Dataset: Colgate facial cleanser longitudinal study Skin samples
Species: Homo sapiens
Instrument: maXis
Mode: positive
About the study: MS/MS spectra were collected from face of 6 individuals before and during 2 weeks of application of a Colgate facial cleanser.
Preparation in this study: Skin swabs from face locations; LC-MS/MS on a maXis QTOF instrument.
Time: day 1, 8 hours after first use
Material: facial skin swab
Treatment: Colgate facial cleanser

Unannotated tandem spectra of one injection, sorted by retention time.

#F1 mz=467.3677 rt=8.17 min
mz = 467.3670, RelativeIntensity = 999 / mz = 465.3652, RelativeIntensity = 336 / mz = 137.0950, RelativeIntensity = 224 / mz = 169.1159, RelativeIntensity = 198 / mz = 209.1170, RelativeIntensity = 191 / mz = 181.0894, RelativeIntensity = 179 / mz = 109.0995, RelativeIntensity = 167 / mz = 239.1485, RelativeIntensity = 165 / mz = 271.2023, RelativeIntensity = 162 / mz = 173.1056, RelativeIntensity = 155 / mz = 423.3167, RelativeIntensity = 150 / mz = 87.0429, RelativeIntensity = 148 / mz = 173.1250, RelativeIntensity = 148 / mz = 137.1313, RelativeIntensity = 145 / mz = 231.1353, RelativeIntensity = 145 / mz = 287.2728, RelativeIntensity = 143 / mz = 210.1257, RelativeIntensity = 134 / mz = 211.1229, RelativeIntensity = 134 / mz = 191.1778, RelativeIntensity = 131 / mz = 95.0753, RelativeIntensity = 129 / mz = 278.7019, RelativeIntensity = 129 / mz = 185.0735, RelativeIntensity = 126 / mz = 229.1619, RelativeIntensity = 126 / mz = 151.1442, RelativeIntensity = 124 / mz = 390.2722, RelativeIntensity = 124 / mz = 191.1027, RelativeIntensity = 122 / mz = 464.3344, RelativeIntensity = 119 / mz = 201.1700, RelativeIntensity = 114

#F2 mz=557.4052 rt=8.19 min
mz = 555.4210, RelativeIntensity = 999 / mz = 555.4553, RelativeIntensity = 639 / mz = 273.1561, RelativeIntensity = 236 / mz = 235.1475, RelativeIntensity = 226 / mz = 554.4098, RelativeIntensity = 223 / mz = 137.0995, RelativeIntensity = 214 / mz = 283.2584, RelativeIntensity = 208 / mz = 443.3036, RelativeIntensity = 202 / mz = 239.2356, RelativeIntensity = 180 / mz = 191.0712, RelativeIntensity = 177 / mz = 193.1207, RelativeIntensity = 171 / mz = 353.2409, RelativeIntensity = 168 / mz = 139.0795, RelativeIntensity = 164 / mz = 183.1058, RelativeIntensity = 164 / mz = 187.1399, RelativeIntensity = 161 / mz = 215.1323, RelativeIntensity = 158 / mz = 307.1830, RelativeIntensity = 158 / mz = 419.2161, RelativeIntensity = 155 / mz = 482.2759, RelativeIntensity = 155 / mz = 261.1235, RelativeIntensity = 152 / mz = 259.2493, RelativeIntensity = 149 / mz = 502.4727, RelativeIntensity = 146 / mz = 207.1504, RelativeIntensity = 143 / mz = 477.4051, RelativeIntensity = 140 / mz = 125.0994, RelativeIntensity = 137 / mz = 238.1404, RelativeIntensity = 137 / mz = 303.1618, RelativeIntensity = 137 / mz = 356.2484, RelativeIntensity = 137

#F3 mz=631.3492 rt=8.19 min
mz = 631.3507, RelativeIntensity = 999 / mz = 629.4718, RelativeIntensity = 97 / mz = 511.4017, RelativeIntensity = 89 / mz = 629.4271, RelativeIntensity = 85 / mz = 552.4547, RelativeIntensity = 55 / mz = 317.1739, RelativeIntensity = 48 / mz = 512.3928, RelativeIntensity = 44 / mz = 132.1047, RelativeIntensity = 40 / mz = 551.4354, RelativeIntensity = 37 / mz = 327.2112, RelativeIntensity = 34 / mz = 118.0908, RelativeIntensity = 33 / mz = 227.2034, RelativeIntensity = 31 / mz = 512.4286, RelativeIntensity = 30 / mz = 183.0982, RelativeIntensity = 29 / mz = 213.1656, RelativeIntensity = 28 / mz = 97.1028, RelativeIntensity = 28 / mz = 404.2496, RelativeIntensity = 26 / mz = 207.1026, RelativeIntensity = 24 / mz = 469.4197, RelativeIntensity = 24 / mz = 527.3979, RelativeIntensity = 23 / mz = 552.3810, RelativeIntensity = 23 / mz = 277.2057, RelativeIntensity = 22 / mz = 355.2628, RelativeIntensity = 22 / mz = 117.0900, RelativeIntensity = 22 / mz = 177.1087, RelativeIntensity = 22 / mz = 239.2617, RelativeIntensity = 22 / mz = 517.4120, RelativeIntensity = 22 / mz = 551.3772, RelativeIntensity = 22

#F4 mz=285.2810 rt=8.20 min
mz = 285.2850, RelativeIntensity = 999 / mz = 103.0753, RelativeIntensity = 110 / mz = 93.0779, RelativeIntensity = 64 / mz = 240.2271, RelativeIntensity = 64 / mz = 84.0928, RelativeIntensity = 58 / mz = 201.1882, RelativeIntensity = 55 / mz = 115.0692, RelativeIntensity = 53 / mz = 247.2339, RelativeIntensity = 52 / mz = 95.0819, RelativeIntensity = 50 / mz = 158.1140, RelativeIntensity = 48 / mz = 115.0830, RelativeIntensity = 42 / mz = 167.1489, RelativeIntensity = 41 / mz = 227.1847, RelativeIntensity = 39 / mz = 267.1931, RelativeIntensity = 39 / mz = 107.0800, RelativeIntensity = 35 / mz = 251.1693, RelativeIntensity = 35 / mz = 177.1692, RelativeIntensity = 32 / mz = 257.2055, RelativeIntensity = 32 / mz = 249.1918, RelativeIntensity = 30

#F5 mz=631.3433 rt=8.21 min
mz = 629.4598, RelativeIntensity = 999 / mz = 183.1047, RelativeIntensity = 610 / mz = 511.4067, RelativeIntensity = 536 / mz = 375.1817, RelativeIntensity = 525 / mz = 314.2801, RelativeIntensity = 496 / mz = 551.4568, RelativeIntensity = 488 / mz = 317.1688, RelativeIntensity = 474 / mz = 133.0871, RelativeIntensity = 470 / mz = 377.1986, RelativeIntensity = 430 / mz = 628.4183, RelativeIntensity = 404 / mz = 267.2654, RelativeIntensity = 397 / mz = 89.0600, RelativeIntensity = 367 / mz = 373.1046, RelativeIntensity = 327 / mz = 221.0837, RelativeIntensity = 301 / mz = 227.1352, RelativeIntensity = 290 / mz = 177.1056, RelativeIntensity = 287 / mz = 327.1973, RelativeIntensity = 283 / mz = 295.1623, RelativeIntensity = 279 / mz = 245.1252, RelativeIntensity = 275 / mz = 629.3597, RelativeIntensity = 275 / mz = 355.2651, RelativeIntensity = 264 / mz = 614.5992, RelativeIntensity = 253 / mz = 421.2484, RelativeIntensity = 250 / mz = 450.2991, RelativeIntensity = 250 / mz = 357.0691, RelativeIntensity = 246 / mz = 189.1724, RelativeIntensity = 242 / mz = 213.1802, RelativeIntensity = 242 / mz = 182.0823, RelativeIntensity = 239

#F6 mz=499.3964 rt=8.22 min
mz = 499.3949, RelativeIntensity = 999 / mz = 497.3726, RelativeIntensity = 118 / mz = 197.0907, RelativeIntensity = 82 / mz = 496.8514, RelativeIntensity = 80 / mz = 217.1126, RelativeIntensity = 78 / mz = 227.1357, RelativeIntensity = 77 / mz = 139.1129, RelativeIntensity = 71 / mz = 332.2550, RelativeIntensity = 70 / mz = 481.4880, RelativeIntensity = 63 / mz = 285.2328, RelativeIntensity = 62 / mz = 359.2428, RelativeIntensity = 62 / mz = 440.3704, RelativeIntensity = 61 / mz = 111.0802, RelativeIntensity = 60 / mz = 205.1274, RelativeIntensity = 60 / mz = 497.4443, RelativeIntensity = 60 / mz = 141.0714, RelativeIntensity = 59 / mz = 93.0683, RelativeIntensity = 56 / mz = 403.1779, RelativeIntensity = 56 / mz = 480.5145, RelativeIntensity = 56 / mz = 207.0949, RelativeIntensity = 53 / mz = 201.1872, RelativeIntensity = 50 / mz = 465.3869, RelativeIntensity = 50 / mz = 171.1307, RelativeIntensity = 49 / mz = 194.0884, RelativeIntensity = 48 / mz = 279.2235, RelativeIntensity = 48 / mz = 497.1891, RelativeIntensity = 48 / mz = 497.2791, RelativeIntensity = 47 / mz = 385.1650, RelativeIntensity = 44

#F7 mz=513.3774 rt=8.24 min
mz = 513.3771, RelativeIntensity = 999 / mz = 254.2252, RelativeIntensity = 337 / mz = 267.2730, RelativeIntensity = 264 / mz = 510.4770, RelativeIntensity = 186 / mz = 99.0410, RelativeIntensity = 184 / mz = 452.2665, RelativeIntensity = 184 / mz = 191.0387, RelativeIntensity = 175 / mz = 198.1176, RelativeIntensity = 175 / mz = 209.1275, RelativeIntensity = 175 / mz = 390.2295, RelativeIntensity = 169 / mz = 227.2171, RelativeIntensity = 149 / mz = 511.2658, RelativeIntensity = 149 / mz = 149.1074, RelativeIntensity = 147 / mz = 183.1154, RelativeIntensity = 147 / mz = 117.0848, RelativeIntensity = 145 / mz = 271.2551, RelativeIntensity = 141 / mz = 329.1641, RelativeIntensity = 141 / mz = 161.0972, RelativeIntensity = 138 / mz = 153.0891, RelativeIntensity = 132 / mz = 253.2453, RelativeIntensity = 132 / mz = 301.3189, RelativeIntensity = 128 / mz = 497.4064, RelativeIntensity = 123 / mz = 191.0711, RelativeIntensity = 121 / mz = 121.1086, RelativeIntensity = 117 / mz = 223.1405, RelativeIntensity = 117 / mz = 249.1788, RelativeIntensity = 117 / mz = 333.1970, RelativeIntensity = 117 / mz = 451.3622, RelativeIntensity = 117

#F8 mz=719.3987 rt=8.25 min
mz = 719.3951, RelativeIntensity = 999 / mz = 599.4464, RelativeIntensity = 56 / mz = 717.4887, RelativeIntensity = 51 / mz = 639.4966, RelativeIntensity = 29 / mz = 600.4528, RelativeIntensity = 28 / mz = 716.4764, RelativeIntensity = 14 / mz = 619.4428, RelativeIntensity = 12 / mz = 640.4879, RelativeIntensity = 12 / mz = 631.3512, RelativeIntensity = 11 / mz = 640.5214, RelativeIntensity = 10 / mz = 295.1591, RelativeIntensity = 10 / mz = 716.5588, RelativeIntensity = 10 / mz = 639.4316, RelativeIntensity = 9 / mz = 303.1770, RelativeIntensity = 9 / mz = 244.1613, RelativeIntensity = 8 / mz = 284.1619, RelativeIntensity = 8 / mz = 701.5013, RelativeIntensity = 8 / mz = 717.3131, RelativeIntensity = 8 / mz = 557.4117, RelativeIntensity = 8 / mz = 337.1053, RelativeIntensity = 7 / mz = 716.5192, RelativeIntensity = 7 / mz = 257.1282, RelativeIntensity = 7 / mz = 468.3653, RelativeIntensity = 7 / mz = 419.2519, RelativeIntensity = 7 / mz = 277.1682, RelativeIntensity = 7 / mz = 225.1364, RelativeIntensity = 7 / mz = 330.1591, RelativeIntensity = 7 / mz = 267.1778, RelativeIntensity = 6

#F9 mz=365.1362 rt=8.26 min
mz = 365.1406, RelativeIntensity = 999 / mz = 349.2364, RelativeIntensity = 121 / mz = 91.0546, RelativeIntensity = 94 / mz = 201.0903, RelativeIntensity = 93 / mz = 305.1718, RelativeIntensity = 90 / mz = 247.2262, RelativeIntensity = 87 / mz = 227.1760, RelativeIntensity = 81 / mz = 223.2138, RelativeIntensity = 76 / mz = 246.1486, RelativeIntensity = 76 / mz = 189.0506, RelativeIntensity = 74 / mz = 263.1279, RelativeIntensity = 74 / mz = 187.1169, RelativeIntensity = 73 / mz = 267.1535, RelativeIntensity = 70 / mz = 363.2205, RelativeIntensity = 68 / mz = 363.1731, RelativeIntensity = 66 / mz = 209.0970, RelativeIntensity = 63 / mz = 329.2169, RelativeIntensity = 58 / mz = 149.0255, RelativeIntensity = 51 / mz = 336.3176, RelativeIntensity = 47

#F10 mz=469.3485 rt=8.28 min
mz = 469.3467, RelativeIntensity = 999 / mz = 409.3479, RelativeIntensity = 195 / mz = 467.3599, RelativeIntensity = 156 / mz = 193.1217, RelativeIntensity = 128 / mz = 339.2545, RelativeIntensity = 109 / mz = 85.0622, RelativeIntensity = 101 / mz = 414.3231, RelativeIntensity = 93 / mz = 194.1192, RelativeIntensity = 86 / mz = 239.2376, RelativeIntensity = 86 / mz = 391.3319, RelativeIntensity = 86 / mz = 149.1241, RelativeIntensity = 84 / mz = 195.1445, RelativeIntensity = 81 / mz = 245.2281, RelativeIntensity = 81 / mz = 147.1154, RelativeIntensity = 78 / mz = 229.2070, RelativeIntensity = 78 / mz = 241.2180, RelativeIntensity = 74 / mz = 299.2728, RelativeIntensity = 74 / mz = 149.0986, RelativeIntensity = 73 / mz = 179.1790, RelativeIntensity = 69 / mz = 393.3381, RelativeIntensity = 69 / mz = 240.1713, RelativeIntensity = 66 / mz = 292.2014, RelativeIntensity = 66 / mz = 95.0826, RelativeIntensity = 65 / mz = 410.3417, RelativeIntensity = 64 / mz = 289.1136, RelativeIntensity = 60 / mz = 467.3149, RelativeIntensity = 60 / mz = 313.2006, RelativeIntensity = 59 / mz = 467.2133, RelativeIntensity = 59

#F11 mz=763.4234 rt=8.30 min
mz = 763.4218, RelativeIntensity = 999 / mz = 761.5369, RelativeIntensity = 117 / mz = 407.2386, RelativeIntensity = 62 / mz = 643.4826, RelativeIntensity = 61 / mz = 760.5351, RelativeIntensity = 48 / mz = 287.1346, RelativeIntensity = 46 / mz = 127.0348, RelativeIntensity = 45 / mz = 660.4456, RelativeIntensity = 45 / mz = 309.2023, RelativeIntensity = 41 / mz = 125.0612, RelativeIntensity = 39 / mz = 163.1494, RelativeIntensity = 37 / mz = 291.1154, RelativeIntensity = 35 / mz = 683.5112, RelativeIntensity = 35 / mz = 451.3331, RelativeIntensity = 34 / mz = 309.1578, RelativeIntensity = 33 / mz = 349.1149, RelativeIntensity = 33 / mz = 451.3826, RelativeIntensity = 33 / mz = 247.1398, RelativeIntensity = 31 / mz = 339.2025, RelativeIntensity = 31 / mz = 270.2571, RelativeIntensity = 31 / mz = 325.2006, RelativeIntensity = 31 / mz = 311.1818, RelativeIntensity = 30 / mz = 481.3057, RelativeIntensity = 30 / mz = 170.0823, RelativeIntensity = 28 / mz = 271.1630, RelativeIntensity = 27 / mz = 187.1331, RelativeIntensity = 27 / mz = 337.1661, RelativeIntensity = 27 / mz = 743.4850, RelativeIntensity = 27

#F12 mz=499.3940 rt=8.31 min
mz = 497.3458, RelativeIntensity = 999 / mz = 109.0662, RelativeIntensity = 842 / mz = 245.1349, RelativeIntensity = 787 / mz = 313.2721, RelativeIntensity = 709 / mz = 482.4075, RelativeIntensity = 587 / mz = 219.0969, RelativeIntensity = 527 / mz = 242.0947, RelativeIntensity = 478 / mz = 371.2914, RelativeIntensity = 460 / mz = 497.3850, RelativeIntensity = 448 / mz = 175.1297, RelativeIntensity = 381 / mz = 137.0551, RelativeIntensity = 370 / mz = 457.2581, RelativeIntensity = 357 / mz = 416.2519, RelativeIntensity = 351 / mz = 154.1698, RelativeIntensity = 339 / mz = 497.2659, RelativeIntensity = 339 / mz = 99.0804, RelativeIntensity = 333 / mz = 223.1346, RelativeIntensity = 333 / mz = 230.1446, RelativeIntensity = 333 / mz = 197.1223, RelativeIntensity = 327 / mz = 175.0956, RelativeIntensity = 303 / mz = 497.4495, RelativeIntensity = 297 / mz = 420.3875, RelativeIntensity = 291 / mz = 460.3801, RelativeIntensity = 291 / mz = 483.4271, RelativeIntensity = 291 / mz = 480.4491, RelativeIntensity = 285 / mz = 439.3521, RelativeIntensity = 260 / mz = 195.1286, RelativeIntensity = 254 / mz = 231.1917, RelativeIntensity = 242
